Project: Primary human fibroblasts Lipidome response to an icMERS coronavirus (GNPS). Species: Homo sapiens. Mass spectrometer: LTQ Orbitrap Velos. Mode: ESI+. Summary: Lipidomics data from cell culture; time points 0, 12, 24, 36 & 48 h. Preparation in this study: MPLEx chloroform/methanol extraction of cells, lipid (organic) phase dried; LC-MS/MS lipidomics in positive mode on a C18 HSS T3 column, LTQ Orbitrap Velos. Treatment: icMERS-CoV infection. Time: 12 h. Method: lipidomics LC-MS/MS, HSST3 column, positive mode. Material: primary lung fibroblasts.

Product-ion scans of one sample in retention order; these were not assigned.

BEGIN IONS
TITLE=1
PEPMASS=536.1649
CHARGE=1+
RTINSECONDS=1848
147.065 31
149.045 502
167.055 155
221.084 108
223.063 95
225.042 36
239.094 65
281.051 585
299.061 999
326.965 50
341.017 78
344.976 202
359.028 161
415.036 448
503.108 33
END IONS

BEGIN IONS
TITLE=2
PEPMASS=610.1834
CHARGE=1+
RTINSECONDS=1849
149.045 158
167.055 43
171.138 34
221.084 242
227.200 40
239.094 160
266.998 32
281.051 120
285.009 262
299.061 206
306.181 50
307.188 66
344.976 44
355.069 999
400.984 107
415.036 104
418.994 80
526.362 62
592.410 33
END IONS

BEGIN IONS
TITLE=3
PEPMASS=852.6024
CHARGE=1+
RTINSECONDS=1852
199.115 579
227.214 999
331.289 34
459.368 42
487.421 41
765.596 55
834.596 78
835.664 479
END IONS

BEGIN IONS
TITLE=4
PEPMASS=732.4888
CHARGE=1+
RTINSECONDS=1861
101.060 272
111.044 59
115.075 252
129.055 36
169.086 30
183.101 59
184.073 819
187.096 72
241.143 70
269.247 999
301.164 299
455.336 128
469.352 78
END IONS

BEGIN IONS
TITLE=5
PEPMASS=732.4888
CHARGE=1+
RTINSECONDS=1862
184.009 229
269.200 999
301.132 512
455.370 388
469.348 815
487.258 924
655.491 918
672.447 31
713.928 32
714.828 99
715.632 102
END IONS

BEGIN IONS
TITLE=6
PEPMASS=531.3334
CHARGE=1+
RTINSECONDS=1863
111.013 44
119.086 60
123.116 72
156.849 49
159.123 48
240.873 55
250.178 191
251.047 128
259.764 48
309.160 260
359.360 52
401.188 123
418.293 259
419.194 52
419.296 131
441.255 103
475.259 999
513.297 53
END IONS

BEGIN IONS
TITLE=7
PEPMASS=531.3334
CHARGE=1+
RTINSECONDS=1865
250.311 54
306.378 38
329.292 34
391.401 121
399.327 40
401.380 55
405.366 37
414.381 44
418.477 78
419.480 132
443.491 44
457.464 72
471.461 126
472.560 37
473.519 109
474.434 45
475.379 999
485.584 51
486.563 59
487.468 93
495.466 34
496.371 56
499.465 72
503.658 42
512.788 102
513.519 606
514.531 156
522.745 50
END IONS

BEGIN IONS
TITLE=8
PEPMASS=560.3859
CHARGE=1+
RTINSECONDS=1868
294.360 62
309.348 57
333.411 72
334.261 65
362.315 59
442.388 72
448.438 183
458.469 97
473.348 617
475.356 120
484.498 82
486.581 66
497.566 72
500.471 231
501.431 126
502.570 159
503.797 62
504.493 138
516.796 71
524.604 108
525.328 138
528.470 175
530.683 163
537.335 58
541.767 160
542.579 999
543.457 940
551.127 85
END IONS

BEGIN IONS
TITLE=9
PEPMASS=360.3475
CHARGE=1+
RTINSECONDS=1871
71.104 30
85.074 198
99.132 64
109.111 38
111.103 76
115.071 999
123.161 34
151.174 60
191.130 119
192.199 66
206.152 31
263.184 67
272.323 43
305.146 723
307.141 145
316.342 58
317.239 38
319.219 108
325.250 80
342.381 314
343.301 338
END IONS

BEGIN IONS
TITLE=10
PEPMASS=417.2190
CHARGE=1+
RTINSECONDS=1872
305.193 54
319.168 52
361.183 999
362.103 40
363.285 107
375.213 95
399.393 83
END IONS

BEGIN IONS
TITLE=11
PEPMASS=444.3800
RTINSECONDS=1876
205.229 30
223.275 33
224.152 101
256.296 30
315.282 31
353.348 47
359.396 56
369.362 34
371.246 181
381.406 43
384.368 134
385.425 65
388.346 76
399.382 50
409.319 74
426.429 999
427.383 941
428.405 37
435.521 58
436.417 35
END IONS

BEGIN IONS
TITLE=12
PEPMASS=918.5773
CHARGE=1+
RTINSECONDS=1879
269.291 538
287.198 149
301.231 160
455.418 457
469.409 412
487.314 697
615.431 98
641.520 233
655.530 999
656.563 31
673.456 809
783.524 112
831.747 96
840.974 50
841.746 441
900.773 56
901.665 54
END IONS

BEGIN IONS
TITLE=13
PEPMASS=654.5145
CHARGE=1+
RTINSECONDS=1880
311.321 297
598.341 148
599.360 31
637.541 999
END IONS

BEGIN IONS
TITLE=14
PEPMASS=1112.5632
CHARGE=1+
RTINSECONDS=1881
263.101 204
339.202 121
415.474 125
573.393 159
613.562 192
633.305 178
643.536 231
711.728 160
795.244 267
809.299 184
815.687 150
828.568 458
829.629 171
859.474 139
969.826 114
991.959 126
999.056 121
1018.839 230
1025.584 203
1027.887 338
1050.015 209
1063.965 194
1068.811 131
1069.719 140
1076.839 419
1080.950 127
1094.682 700
1095.964 999
END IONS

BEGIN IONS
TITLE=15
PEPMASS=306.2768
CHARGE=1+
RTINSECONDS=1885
91.054 17
95.086 7
166.122 36
251.046 9
252.050 35
263.046 44
264.050 133
306.276 999
END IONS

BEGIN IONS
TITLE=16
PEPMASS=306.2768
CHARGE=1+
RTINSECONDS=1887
164.103 31
179.105 110
194.031 149
198.105 54
204.252 312
207.179 103
221.081 47
224.035 46
225.106 45
231.210 39
234.210 48
235.221 77
246.286 35
247.102 59
248.134 94
250.203 108
252.063 120
263.143 105
264.181 361
265.187 99
270.099 39
271.188 65
272.054 51
288.295 999
289.273 310
290.260 136
292.027 118
302.294 37
END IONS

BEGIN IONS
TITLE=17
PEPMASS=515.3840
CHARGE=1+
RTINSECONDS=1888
185.167 48
269.102 74
297.130 55
353.363 52
355.279 62
369.278 64
371.377 78
372.127 49
383.382 164
384.381 90
385.368 106
389.350 73
398.450 128
403.375 79
427.375 141
429.832 70
439.366 82
441.405 55
455.392 176
457.427 131
459.484 726
473.568 67
480.453 53
483.454 75
484.394 47
486.805 54
497.477 999
498.444 323
END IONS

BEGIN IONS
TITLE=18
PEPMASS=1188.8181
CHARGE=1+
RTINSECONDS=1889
255.248 44
359.331 160
481.426 41
513.571 33
601.694 44
945.827 101
989.837 49
1101.342 36
1171.731 999
1172.767 46
END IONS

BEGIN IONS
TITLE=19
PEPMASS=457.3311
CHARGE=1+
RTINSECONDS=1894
195.102 118
331.205 999
401.260 39
439.463 67
440.470 36
END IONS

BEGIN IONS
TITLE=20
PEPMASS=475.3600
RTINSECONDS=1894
195.137 181
196.141 116
326.313 36
362.159 157
363.161 270
418.221 308
419.224 999
475.358 56
END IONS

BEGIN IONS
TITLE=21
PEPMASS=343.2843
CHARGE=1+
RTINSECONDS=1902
101.060 52
113.062 36
119.051 231
181.168 31
212.961 37
217.195 69
227.153 48
228.873 40
231.150 892
239.182 45
243.099 58
247.209 41
255.152 118
257.238 33
259.187 117
269.178 54
283.288 120
287.270 99
299.359 53
300.336 62
301.324 189
307.374 119
311.110 32
325.232 999
326.218 80
END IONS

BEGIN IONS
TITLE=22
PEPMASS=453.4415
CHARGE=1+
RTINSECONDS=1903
191.074 166
209.144 66
233.119 425
243.254 41
244.146 51
267.237 70
327.228 56
331.318 92
337.273 138
353.433 47
355.306 44
365.364 139
366.812 43
379.348 290
380.387 53
391.260 52
393.348 166
394.286 62
397.325 100
407.400 99
409.479 53
411.438 48
417.424 107
421.386 116
425.260 56
435.434 999
436.427 393
437.466 51
END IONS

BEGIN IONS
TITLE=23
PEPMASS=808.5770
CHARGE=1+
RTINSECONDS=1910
184.073 151
199.169 999
227.200 992
END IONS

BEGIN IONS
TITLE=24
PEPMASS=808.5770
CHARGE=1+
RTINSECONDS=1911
184.064 56
199.095 771
227.139 999
459.420 48
487.395 76
721.557 38
749.625 126
790.714 83
791.613 615
END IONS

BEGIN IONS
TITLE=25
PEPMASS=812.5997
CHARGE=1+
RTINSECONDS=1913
95.085 36
120.966 100
184.073 60
199.169 988
207.998 297
227.200 999
605.549 43
END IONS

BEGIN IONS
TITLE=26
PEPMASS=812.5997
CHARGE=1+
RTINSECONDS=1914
199.187 589
208.022 232
227.156 999
243.269 45
271.223 37
331.275 37
359.343 52
605.736 301
627.636 616
714.629 153
725.579 302
754.686 54
794.697 71
795.651 114
812.603 96
END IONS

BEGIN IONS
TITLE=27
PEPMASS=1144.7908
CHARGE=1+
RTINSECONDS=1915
255.289 38
271.267 115
287.186 35
315.319 52
359.235 307
403.240 159
419.357 46
487.322 75
531.435 121
557.558 102
575.500 122
596.119 36
597.582 66
601.588 42
619.387 100
641.560 74
707.381 85
733.707 35
751.589 136
839.891 71
877.501 39
901.808 184
945.769 70
1059.775 46
1092.348 47
1116.301 39
1127.156 323
1127.959 999
END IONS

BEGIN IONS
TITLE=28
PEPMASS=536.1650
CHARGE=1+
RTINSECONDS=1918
147.065 32
149.045 519
167.055 154
221.084 107
223.063 108
225.042 33
239.094 65
281.051 590
299.061 999
326.965 49
341.017 87
344.976 208
359.028 145
415.036 461
503.106 32
END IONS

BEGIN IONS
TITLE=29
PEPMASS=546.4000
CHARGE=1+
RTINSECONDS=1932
283.234 999
301.186 354
469.407 130
527.740 51
528.686 231
529.438 839
END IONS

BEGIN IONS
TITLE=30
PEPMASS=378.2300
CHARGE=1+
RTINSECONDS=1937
251.245 36
291.287 43
295.255 89
296.126 34
308.264 999
309.262 170
319.210 49
321.195 859
322.217 87
335.369 36
349.272 44
359.370 100
360.367 218
361.303 199
362.252 77
END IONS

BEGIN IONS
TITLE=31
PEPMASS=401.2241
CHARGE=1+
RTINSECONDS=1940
201.094 41
311.278 167
312.293 43
329.217 48
345.163 999
346.151 72
365.384 44
382.440 47
383.327 251
384.309 31
END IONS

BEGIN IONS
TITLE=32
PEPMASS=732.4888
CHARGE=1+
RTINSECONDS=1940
101.060 388
111.044 107
124.999 42
129.054 34
169.085 90
184.073 999
187.096 127
211.205 34
229.215 116
241.143 127
269.247 72
283.263 390
287.148 264
469.351 52
END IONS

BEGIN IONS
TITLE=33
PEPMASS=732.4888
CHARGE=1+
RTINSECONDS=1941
184.035 153
283.279 554
287.156 261
469.445 382
487.321 999
488.077 36
597.501 61
655.561 392
714.874 91
715.621 100
END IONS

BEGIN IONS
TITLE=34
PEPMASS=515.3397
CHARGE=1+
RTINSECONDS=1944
347.140 38
385.192 34
403.203 200
441.254 326
459.264 999
497.317 31
END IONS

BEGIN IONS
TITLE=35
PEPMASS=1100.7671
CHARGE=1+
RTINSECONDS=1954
227.259 999
271.290 48
359.395 139
487.429 47
531.462 52
857.760 63
1083.161 69
1083.899 486
END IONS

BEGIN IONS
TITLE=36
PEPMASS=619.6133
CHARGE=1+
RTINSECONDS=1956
184.065 39
293.365 41
310.314 999
311.077 33
559.460 92
561.490 47
601.584 140
602.545 106
END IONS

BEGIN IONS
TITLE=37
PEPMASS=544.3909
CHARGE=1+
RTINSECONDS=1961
185.005 59
227.223 80
239.076 53
258.250 88
355.280 171
363.444 60
383.406 172
390.076 59
395.296 91
427.342 75
430.317 66
457.294 566
459.328 121
484.422 184
485.394 94
486.576 113
488.384 208
493.500 64
497.373 95
501.402 57
507.926 70
509.342 274
512.483 180
513.361 51
514.500 52
525.560 191
526.573 999
527.498 570
END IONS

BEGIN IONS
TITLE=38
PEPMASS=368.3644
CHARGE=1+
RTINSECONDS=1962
295.347 288
309.315 39
323.398 109
327.222 82
332.351 88
341.345 150
350.383 999
351.333 137
END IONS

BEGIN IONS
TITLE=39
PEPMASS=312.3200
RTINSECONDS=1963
213.220 30
275.325 51
276.328 305
277.297 488
294.346 575
295.326 999
END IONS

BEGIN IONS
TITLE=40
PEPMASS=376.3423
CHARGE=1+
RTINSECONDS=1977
97.101 466
120.080 999
121.083 535
121.089 371
122.091 415
123.115 319
207.999 300
213.896 286
223.283 345
250.175 449
255.096 493
293.186 456
320.255 489
332.855 341
337.854 368
358.180 475
358.252 492
358.310 792
END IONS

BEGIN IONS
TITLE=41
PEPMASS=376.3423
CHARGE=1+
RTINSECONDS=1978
97.109 41
151.129 136
152.129 50
156.814 71
234.208 44
236.236 35
247.286 43
250.288 85
262.160 34
271.239 34
288.313 46
292.312 45
293.292 45
299.228 34
300.779 36
302.320 44
306.369 51
313.372 88
316.160 89
320.277 55
330.406 68
332.352 108
334.365 54
341.247 262
358.442 774
359.349 999
360.247 44
367.887 34
END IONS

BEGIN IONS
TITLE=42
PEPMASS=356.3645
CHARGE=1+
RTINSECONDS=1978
97.101 42
100.076 137
109.101 39
123.117 31
282.315 82
285.009 84
286.009 171
295.299 637
296.330 105
310.346 124
338.341 999
END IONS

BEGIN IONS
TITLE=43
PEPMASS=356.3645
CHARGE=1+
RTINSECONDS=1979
267.310 100
268.055 111
275.236 32
279.252 49
283.297 38
286.267 31
295.328 999
296.369 271
298.361 33
300.367 39
309.325 37
320.369 57
324.396 58
328.390 49
339.279 502
340.199 72
END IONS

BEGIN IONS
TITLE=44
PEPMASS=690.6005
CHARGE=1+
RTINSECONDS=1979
95.086 127
133.086 197
135.115 123
149.986 117
166.968 104
184.073 999
215.889 90
286.889 106
332.291 209
335.216 166
343.139 134
357.146 294
381.183 275
450.319 112
517.074 107
616.203 103
618.438 99
630.481 238
633.666 96
652.208 122
END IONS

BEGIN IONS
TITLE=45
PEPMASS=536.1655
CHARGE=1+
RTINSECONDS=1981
147.065 35
149.045 513
167.055 150
221.084 109
223.063 95
225.042 39
239.094 63
281.051 614
299.061 999
326.965 47
341.017 83
344.976 206
359.028 163
415.036 471
503.105 32
END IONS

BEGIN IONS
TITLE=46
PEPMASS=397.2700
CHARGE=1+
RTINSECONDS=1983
95.099 76
97.087 79
109.072 229
110.101 72
123.114 156
125.128 134
139.183 68
141.108 72
151.175 253
152.140 171
179.222 121
194.207 155
237.221 70
239.256 82
252.998 98
267.308 104
271.242 88
275.344 68
337.420 172
338.330 286
339.404 144
341.326 507
353.345 85
361.443 188
368.420 565
378.390 588
379.351 999
380.413 115
END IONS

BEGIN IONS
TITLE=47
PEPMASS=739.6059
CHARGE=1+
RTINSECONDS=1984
381.353 59
399.321 78
455.321 242
591.877 38
619.633 36
641.647 162
644.442 32
652.535 38
663.748 38
665.599 63
679.559 145
680.678 75
681.578 108
695.644 93
702.738 32
703.630 999
704.647 83
705.772 49
707.709 32
721.639 424
722.570 106
728.767 43
731.110 35
739.615 722
END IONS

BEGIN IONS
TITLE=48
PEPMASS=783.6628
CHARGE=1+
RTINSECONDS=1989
146.981 346
184.073 999
185.076 100
207.997 37
299.308 33
578.519 120
599.493 47
600.503 198
724.493 75
END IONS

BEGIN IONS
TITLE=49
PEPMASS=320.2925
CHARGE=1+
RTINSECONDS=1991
109.141 145
151.179 98
157.097 56
167.115 55
176.206 56
193.188 84
199.163 47
208.964 67
211.093 51
223.167 72
236.297 182
250.290 70
260.180 97
274.293 51
276.244 84
278.108 89
285.022 121
292.260 173
302.321 999
303.355 372
END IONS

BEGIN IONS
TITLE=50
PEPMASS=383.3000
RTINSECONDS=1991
95.086 8
109.101 9
127.111 11
155.143 5
183.175 6
340.356 6
354.371 22
355.376 21
383.302 999
END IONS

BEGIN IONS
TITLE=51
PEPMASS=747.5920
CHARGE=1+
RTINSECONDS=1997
283.230 229
284.328 147
406.332 184
407.326 999
408.361 143
463.453 199
481.423 291
502.351 117
629.666 138
649.670 125
670.561 163
729.599 188
END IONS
